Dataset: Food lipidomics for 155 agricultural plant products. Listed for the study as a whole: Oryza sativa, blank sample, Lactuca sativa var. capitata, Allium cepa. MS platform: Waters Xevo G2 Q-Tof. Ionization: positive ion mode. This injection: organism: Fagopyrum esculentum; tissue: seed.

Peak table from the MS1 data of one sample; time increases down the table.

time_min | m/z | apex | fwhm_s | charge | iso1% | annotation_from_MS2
8.48 | 877.736 | 6.9e3 | 12 | - | - |
8.48 | 916.803 | 4.5e3 | 12 | - | - |
8.48 | 1002.868 | 3.6e3 | 10 | - | - |
8.48 | 962.642 | 2.5e3 | 8 | - | - |
8.52 | 872.583 | 1.4e4 | 12 | 2 | 161 |
8.52 | 974.869 | 3.1e3 | 18 | - | - |
8.59 | 898.781 | 2.6e6 | 8 | 1 | 60 | TG 54:5, C57H100O6 [M+NH4]+
8.59 | 939.807 | 6.5e4 | 8 | 1 | 64 | C59H107N2O6+
8.59 | 899.679 | 3.4e4 | 13 | - | - |
8.59 | 899.114 | 1.4e4 | 8 | - | - |
8.59 | 834.749 | 1.0e4 | 12 | 1 | 72 |
8.59 | 1014.864 | 5.4e3 | 8 | - | - |
8.59 | 987.654 | 3.6e3 | 10 | - | - |
8.59 | 1028.874 | 3.1e3 | 10 | - | - |
8.62 | 860.766 | 5.9e4 | 11 | 1 | 60 | C54H102NO6+
8.62 | 969.825 | 5.0e3 | 11 | - | - |
8.62 | 919.713 | 4.3e3 | 8 | 1 | 55 |
8.62 | 968.826 | 4.1e3 | 8 | - | - |
8.62 | 796.737 | 2.3e3 | 13 | - | - |
8.62 | 954.819 | 2.1e3 | 17 | - | - |
8.65 | 904.740 | 6.3e3 | 15 | 1 | 21 |
8.69 | 924.797 | 2.1e5 | 8 | 1 | 66 | TG 56:6, C59H102O6 [M+NH4]+
8.69 | 822.751 | 2.6e4 | 8 | 1 | 66 | C51H100NO6+
8.73 | 886.782 | 3.9e4 | 10 | 1 | 63 | C56H104NO6+
8.73 | 972.855 | 1.1e4 | 8 | 1 | 49 |
8.73 | 853.724 | 9.0e3 | 6 | - | - |
8.76 | 848.767 | 1.6e6 | 8 | 1 | 56 | TG 50:2, C53H98O6 [M+NH4]+
8.76 | 889.795 | 5.1e4 | 8 | 1 | 64 | C55H105N2O6+
8.76 | 912.797 | 6.5e3 | 19 | 1 | 63 |
8.76 | 964.849 | 5.0e3 | 8 | - | - |
8.76 | 810.755 | 2.1e3 | 15 | - | - |
8.79 | 948.852 | 4.5e3 | 17 | - | - |
8.83 | 874.783 | 3.7e6 | 8 | 1 | 62 |
8.83 | 915.811 | 7.4e4 | 10 | 1 | 63 | C57H107N2O6+
8.83 | 990.868 | 6.0e3 | 6 | 1 | 60 |
8.83 | 965.659 | 4.4e3 | 10 | 1 | 62 |
8.83 | 1004.880 | 3.5e3 | 13 | - | - |
8.83 | 963.651 | 3.3e3 | 10 | - | - |
8.83 | 930.842 | 2.8e3 | 8 | - | - |
8.86 | 875.684 | 3.0e4 | 17 | - | - |
8.86 | 601.520 | 2.3e3 | 15 | - | - |
8.90 | 900.799 | 3.2e6 | 11 | 1 | 62 |
8.90 | 901.129 | 1.8e4 | 7 | - | - |
8.90 | 836.767 | 6.3e3 | 9 | 1 | 55 |
8.90 | 901.042 | 4.8e3 | 9 | - | - |
8.90 | 991.675 | 3.8e3 | 13 | - | - |
8.90 | 902.389 | 3.4e3 | 7 | - | - |
8.90 | 900.495 | 3.2e3 | 9 | - | - |
8.90 | 883.771 | 2.4e3 | 9 | - | - |
8.93 | 941.826 | 6.9e4 | 9 | 1 | 66 |
8.93 | 901.946 | 2.0e4 | 9 | - | - |
8.93 | 1017.882 | 3.8e3 | 11 | - | - |
8.93 | 989.665 | 3.7e3 | 13 | - | - |
8.93 | 971.843 | 3.6e3 | 9 | 1 | 50 |
8.93 | 658.651 | 3.6e3 | 9 | - | - |
8.93 | 1030.900 | 3.2e3 | 11 | - | - |
8.93 | 956.860 | 3.1e3 | 15 | - | - |
8.93 | 906.768 | 1.9e3 | 21 | - | - |
8.97 | 900.640 | 1.2e4 | 15 | - | - |
8.97 | 1000.884 | 4.5e3 | 11 | 1 | 67 |
8.97 | 975.871 | 3.2e3 | 21 | - | - |
8.97 | 921.731 | 3.0e3 | 9 | - | - |
9.01 | 926.816 | 1.1e6 | 9 | 1 | 61 | TG 56:5, C59H104O6 [M+NH4]+
9.01 | 967.844 | 3.2e4 | 11 | 1 | 78 | C61H111N2O6+
9.01 | 862.785 | 3.1e4 | 11 | 1 | 57 | C54H104NO6+
9.04 | 974.870 | 4.9e3 | 29 | 1 | 48 |
9.04 | 940.838 | 4.9e3 | 8 | - | - |
9.04 | 927.969 | 3.5e3 | 11 | - | - |
9.04 | 1042.897 | 3.4e3 | 11 | 1 | 55 |
9.04 | 948.751 | 3.0e3 | 8 | - | - |
9.04 | 926.589 | 2.6e3 | 11 | - | - |
9.07 | 888.800 | 5.9e4 | 8 | 1 | 60 | TG 53:3, C56H102O6 [M+NH4]+
9.07 | 824.769 | 6.7e3 | 8 | - | - |
9.11 | 891.809 | 3.3e4 | 10 | 1 | 62 |
9.11 | 914.813 | 1.4e4 | 10 | 1 | 69 |
9.11 | 864.797 | 4.8e3 | 15 | - | - |
9.11 | 980.880 | 2.7e3 | 10 | - | - |
9.14 | 850.784 | 9.1e5 | 8 | 1 | 57 |
9.14 | 952.832 | 1.3e4 | 13 | 1 | 64 |
9.14 | 920.832 | 3.8e3 | 13 | - | - |
9.18 | 917.825 | 6.0e4 | 11 | 1 | 63 | C57H109N2O6+
9.18 | 877.684 | 3.6e4 | 6 | - | - |
9.18 | 992.880 | 5.4e3 | 15 | 1 | 60 |
9.18 | 881.757 | 4.9e3 | 9 | - | - |
9.18 | 577.517 | 3.3e3 | 11 | - | - |
9.18 | 965.667 | 2.7e3 | 9 | - | - |
9.21 | 876.798 | 2.7e6 | 11 | 1 | 59 | C55H106NO6+
9.21 | 875.796 | 2.0e3 | 11 | - | - |
9.25 | 603.533 | 2.8e3 | 11 | 1 | 36 |
9.25 | 904.416 | 2.2e3 | 10 | - | - |
9.25 | 976.868 | 2.1e3 | 19 | - | - |
9.28 | 902.813 | 2.8e6 | 8 | 1 | 60 | TG 54:3, C57H104O6 [M+NH4]+
9.28 | 943.840 | 6.0e4 | 11 | 1 | 69 | C59H111N2O6+
9.28 | 903.199 | 2.1e4 | 8 | 2 | 168 |
9.28 | 904.698 | 1.6e4 | 11 | - | - |
9.28 | 903.963 | 1.5e4 | 8 | - | - |
9.28 | 903.143 | 1.3e4 | 8 | - | - |
9.28 | 907.760 | 4.1e3 | 13 | 1 | 54 |
9.28 | 991.683 | 3.7e3 | 13 | - | - |
9.28 | 993.685 | 3.5e3 | 8 | 1 | 54 |
9.28 | 977.876 | 2.2e3 | 8 | 1 | 31 |
9.28 | 901.811 | 1.9e3 | 15 | - | - |
9.32 | 692.631 | 2.2e4 | 9 | 1 | 50 |
9.32 | 907.821 | 5.5e3 | 19 | - | - |
9.32 | 972.859 | 4.7e3 | 13 | 1 | 66 |
9.32 | 1018.898 | 4.6e3 | 13 | 1 | 85 |
9.32 | 923.746 | 2.2e3 | 15 | - | - |
9.35 | 928.590 | 4.0e3 | 17 | 2 | 60 |
9.35 | 395.368 | 2.0e3 | 11 | - | - |
9.39 | 928.829 | 1.3e6 | 11 | 1 | 64 | TG 56:4, C59H106O6 [M+NH4]+
9.39 | 969.854 | 4.4e4 | 13 | 1 | 69 | C61H113N2O6+
9.39 | 864.797 | 1.4e4 | 9 | - | - |
9.39 | 1044.912 | 4.3e3 | 13 | - | - |
9.39 | 409.383 | 3.9e3 | 11 | - | - |
9.39 | 940.825 | 3.6e3 | 13 | - | - |
9.39 | 1019.700 | 2.3e3 | 9 | 1 | 32 |
9.39 | 1058.934 | 2.2e3 | 13 | - | - |
9.39 | 866.806 | 2.0e3 | 6 | - | - |
9.42 | 934.792 | 6.5e3 | 16 | - | - |
9.42 | 998.871 | 4.7e3 | 14 | - | - |
9.46 | 890.814 | 3.1e4 | 8 | 1 | 60 | TG 53:2, C56H104O6 [M+NH4]+
9.46 | 934.782 | 6.9e3 | 12 | - | - |
9.46 | 949.757 | 4.7e3 | 12 | - | - |
9.46 | 942.850 | 3.9e3 | 13 | - | - |
9.49 | 956.851 | 2.7e4 | 10 | 1 | 33 |
9.49 | 680.631 | 2.3e4 | 8 | 1 | 50 |
9.49 | 1002.899 | 3.9e3 | 24 | - | - |
9.49 | 996.873 | 2.2e3 | 18 | - | - |
9.56 | 916.829 | 1.9e4 | 10 | 1 | 69 | C58H110NO6+
9.56 | 706.647 | 8.5e3 | 10 | 1 | 56 |
9.59 | 852.800 | 2.7e3 | 12 | - | - |
9.59 | 959.801 | 2.3e3 | 14 | 1 | 60 |
9.62 | 878.816 | 2.7e5 | 10 | 1 | 61 | TG 52:1, C55H104O6 [M+NH4]+
9.62 | 954.846 | 1.2e5 | 10 | 1 | 64 | C61H112NO6+
9.62 | 919.844 | 1.2e4 | 10 | 1 | 65 |
9.62 | 720.665 | 7.0e3 | 12 | 1 | 48 |
9.62 | 980.866 | 4.5e3 | 8 | - | - |
9.62 | 423.402 | 2.2e3 | 10 | - | - |
9.62 | 995.897 | 2.0e3 | 16 | - | - |
9.65 | 694.649 | 1.1e5 | 10 | 1 | 54 | C47H84NO2+
9.65 | 397.382 | 2.3e4 | 10 | 1 | 33 |
9.65 | 904.990 | 3.0e3 | 8 | - | - |
9.65 | 925.752 | 2.5e3 | 14 | 1 | 63 |
9.69 | 904.831 | 9.1e5 | 10 | 1 | 61 | TG 54:2, C57H106O6 [M+NH4]+
9.69 | 945.858 | 2.8e4 | 10 | 1 | 68 |
9.69 | 910.790 | 3.9e3 | 12 | - | - |
9.69 | 1020.913 | 3.0e3 | 10 | - | - |
9.72 | 942.848 | 1.9e4 | 8 | 1 | 66 |
9.76 | 930.846 | 8.4e5 | 14 | 1 | 63 |
9.76 | 1004.895 | 2.7e3 | 11 | - | - |
9.76 | 121.123 | 2.3e3 | 156 | - | - |
9.79 | 971.873 | 2.8e4 | 13 | 1 | 69 | C61H115N2O6+
9.82 | 1046.926 | 3.7e3 | 11 | - | - |
9.82 | 395.371 | 2.5e3 | 12 | - | - |
9.86 | 935.801 | 1.2e4 | 11 | 1 | 55 |
9.86 | 951.773 | 5.3e3 | 9 | 1 | 52 |
9.86 | 1000.885 | 3.6e3 | 20 | 1 | 96 |
9.89 | 968.860 | 6.7e3 | 10 | 1 | 56 |
9.89 | 892.832 | 4.0e3 | 10 | 1 | 41 |
9.89 | 893.824 | 2.7e3 | 14 | - | - |
9.96 | 956.859 | 7.5e5 | 9 | 1 | 66 | TG 58:4, C61H110O6 [M+NH4]+
9.96 | 997.885 | 2.5e4 | 9 | 1 | 77 | C63H117N2O6+
9.96 | 961.815 | 1.7e4 | 12 | 1 | 54 |
9.96 | 977.786 | 5.2e3 | 10 | 1 | 61 |
9.96 | 970.873 | 4.8e3 | 8 | - | - |
9.99 | 1072.939 | 3.9e3 | 10 | - | - |
9.99 | 383.366 | 3.4e3 | 9 | - | - |
9.99 | 1026.894 | 2.7e3 | 11 | 1 | 94 |
10.02 | 918.845 | 1.3e4 | 15 | 1 | 57 | TG 55:2, C58H108O6 [M+NH4]+
10.08 | 944.863 | 3.4e4 | 14 | 1 | 72 | TG 57:3, C60H110O6 [M+NH4]+
10.13 | 906.846 | 1.9e5 | 7 | 1 | 66 | TG 54:1, C57H108O6 [M+NH4]+
10.13 | 982.877 | 7.1e4 | 7 | 1 | 71 | C63H116NO6+
10.13 | 397.382 | 2.8e4 | 9 | 1 | 32 |
10.13 | 947.873 | 1.1e4 | 7 | 1 | 42 |
10.13 | 670.648 | 1.0e4 | 7 | 1 | 51 |
10.13 | 1023.908 | 3.3e3 | 7 | 1 | 50 |
10.13 | 392.286 | 2.0e3 | 65 | - | - |
10.17 | 696.664 | 2.6e4 | 9 | 1 | 53 | C47H86NO2+
10.20 | 932.861 | 5.5e5 | 10 | 1 | 63 | TG 56:2, C59H110O6 [M+NH4]+
10.23 | 970.877 | 5.5e4 | 8 | 1 | 64 | C62H116NO6+
10.23 | 973.887 | 2.0e4 | 12 | 1 | 81 | C61H117N2O6+
10.23 | 937.816 | 9.5e3 | 12 | 1 | 64 |
10.23 | 953.791 | 4.6e3 | 10 | - | - |
10.23 | 1048.947 | 2.7e3 | 10 | 1 | 65 |
10.34 | 958.876 | 7.0e5 | 10 | 1 | 67 | TG 58:3, C61H112O6 [M+NH4]+
10.34 | 999.903 | 2.0e4 | 11 | 1 | 80 | C63H119N2O6+
10.34 | 979.807 | 5.1e3 | 11 | 1 | 53 |
10.34 | 1074.955 | 3.2e3 | 7 | - | - |
10.34 | 1029.918 | 3.0e3 | 13 | - | - |
10.37 | 963.830 | 1.4e4 | 9 | 1 | 58 |
10.37 | 1028.912 | 2.6e3 | 14 | - | - |
10.40 | 921.866 | 4.2e3 | 8 | 1 | 37 |
10.44 | 998.907 | 3.3e3 | 14 | - | - |
10.47 | 984.893 | 4.2e5 | 8 | 1 | 71 | TG 60:4, C63H114O6 [M+NH4]+
10.47 | 1025.919 | 1.6e4 | 8 | 1 | 84 | C65H121N2O6+
10.47 | 1005.824 | 4.1e3 | 15 | 1 | 76 |
10.47 | 1012.923 | 3.6e3 | 8 | - | - |
10.47 | 1055.937 | 2.8e3 | 8 | 1 | 38 |
10.51 | 989.850 | 1.2e4 | 9 | 1 | 61 |
10.51 | 1005.820 | 5.1e3 | 11 | 1 | 62 |
